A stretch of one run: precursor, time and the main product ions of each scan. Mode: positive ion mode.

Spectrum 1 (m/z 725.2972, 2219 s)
over 50% | 335.1386,419.1598,725.2963
10 to 50% | 336.1416,371.1390,403.1651,420.1633,431.1597,462.1781,697.2997

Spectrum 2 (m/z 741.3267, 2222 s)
over 50% | 741.3272
10 to 50% | 725.2971,739.3104
up to 10% | 81.0481,87.9221,303.1124,508.9379,583.2318,699.9170,726.3063

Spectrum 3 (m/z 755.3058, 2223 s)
over 50% | 755.3063
up to 10% | 305.1263,321.1239,379.1666,471.2309,544.1876,695.2810,725.2811,727.3079,753.2861

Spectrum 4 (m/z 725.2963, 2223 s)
over 50% | 697.3000,725.2967
10 to 50% | 335.1390,371.1396,403.1653,419.1591,431.1605,462.1786,696.2969,698.3026

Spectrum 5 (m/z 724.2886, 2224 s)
over 50% | 335.1382,419.1600,697.3010
10 to 50% | 371.1393,403.1655,431.1605,462.1784,609.2502,696.2949,698.3029

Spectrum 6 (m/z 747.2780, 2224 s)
over 50% | 687.2565,747.2774
10 to 50% | 688.2593
up to 10% | 133.0857,655.2375,657.2092,672.2410,689.2528,745.3350

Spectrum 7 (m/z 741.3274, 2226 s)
over 50% | 741.3270
10 to 50% | 725.2952,739.3117
up to 10% | 583.2328,609.2404,709.2692,711.2818,723.2776,724.2852,726.2990

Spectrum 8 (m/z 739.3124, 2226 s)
over 50% | 739.3118
10 to 50% | 725.2962
up to 10% | 292.1219,579.2060,581.2184,607.2332,609.2474,711.2808,723.2772,724.2839

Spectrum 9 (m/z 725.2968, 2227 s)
over 50% | 725.2973
10 to 50% | 335.1386,371.1382,403.1645,419.1599,431.1604,462.1779,685.4359,697.3016,698.3044

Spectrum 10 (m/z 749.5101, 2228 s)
over 50% | 297.1595,749.5096
10 to 50% | 267.1129,298.1626
up to 10% | 75.0444,268.1154,281.1300,282.1352,397.2126

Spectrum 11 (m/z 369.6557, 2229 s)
over 50% | 75.0444,91.0576,368.1437,369.6543
10 to 50% | 73.0471,268.9786,285.0095,297.1128,312.1366,355.0695

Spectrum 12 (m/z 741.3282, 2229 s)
over 50% | 741.3273
10 to 50% | 725.2957,739.3116
up to 10% | 583.2333,609.2526,709.2723,712.2863,723.2827,724.2833,726.3014

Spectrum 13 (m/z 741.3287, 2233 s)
over 50% | 741.3275
10 to 50% | 725.2947,739.3124
up to 10% | 581.2086,583.2358,665.2486,709.2705,711.2858,724.2856,726.3013

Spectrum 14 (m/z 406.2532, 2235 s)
over 50% | 390.2212,406.2523
10 to 50% | 196.1119,391.2246
up to 10% | 91.0532,119.0855,197.1157,392.2272

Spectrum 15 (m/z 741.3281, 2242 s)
over 50% | 741.3280
10 to 50% | 725.2953
up to 10% | 583.2338,609.2509,709.2659,710.2706,711.2804,712.2853,726.3026,727.3045

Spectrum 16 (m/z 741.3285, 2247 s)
over 50% | 741.3277
up to 10% | 107.9667,549.2158,583.2361,615.3649,709.2537,724.2955,725.2929,726.2983,739.3131

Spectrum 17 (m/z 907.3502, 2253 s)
over 50% | 907.3495
up to 10% | 103.0670,186.1779,508.7611,515.1972,518.4879

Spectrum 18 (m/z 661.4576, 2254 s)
over 50% | 439.2031,495.2655,661.4564
10 to 50% | 57.0704,136.0615,327.0775,383.1403,551.3282,607.3907
up to 10% | 409.2125

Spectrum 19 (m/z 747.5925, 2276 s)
over 50% | 747.5920
up to 10% | 69.0451,80.9481,95.0855,407.2959,425.4105,463.3250,481.0116,481.3299,482.3370

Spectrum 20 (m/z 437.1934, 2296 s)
over 50% | 394.3009,437.1934
10 to 50% | 89.0600,393.2982,395.3035
up to 10% | 57.0703,71.0858,173.0418,419.3737

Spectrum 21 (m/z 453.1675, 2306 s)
over 50% | 453.1673
10 to 50% | 71.0858,89.0597,107.9670,413.2658
up to 10% | 57.0703,60.0448,95.0856,133.0859,437.3463

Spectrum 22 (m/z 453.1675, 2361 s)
over 50% | 453.1667
up to 10% | 57.0703,71.0856,80.9479,83.0861,85.1013,89.0602,107.9671,413.2683,437.3456

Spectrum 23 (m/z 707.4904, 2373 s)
over 50% | 383.1405,439.2033,495.2656,663.4536
10 to 50% | 57.0704,327.0774,496.2685,551.3282,607.3914,664.4564

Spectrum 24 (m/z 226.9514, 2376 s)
over 50% | 90.9768
10 to 50% | 96.0808,114.0913,209.1649
up to 10% | 125.0707,158.9639,225.1095

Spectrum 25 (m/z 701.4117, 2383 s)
over 50% | 701.4086
up to 10% | 89.0597,112.9535,133.0857,158.9641,405.7155,425.9425,653.5621,677.5643

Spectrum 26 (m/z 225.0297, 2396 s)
over 50% | 84.9599,101.9501,162.0071
10 to 50% | 119.9605,137.9710,143.9967,160.9870,161.9696,178.9976,180.0172

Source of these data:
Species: Mitragyna speciosa
Acquired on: Q Exactive Plus
Sample: strain: red vein; material: leaf; method: positive mode, Q Exactive Plus
Study: Mitragyna speciosa alkaloid fraction from MeOH crude extract
MassIVE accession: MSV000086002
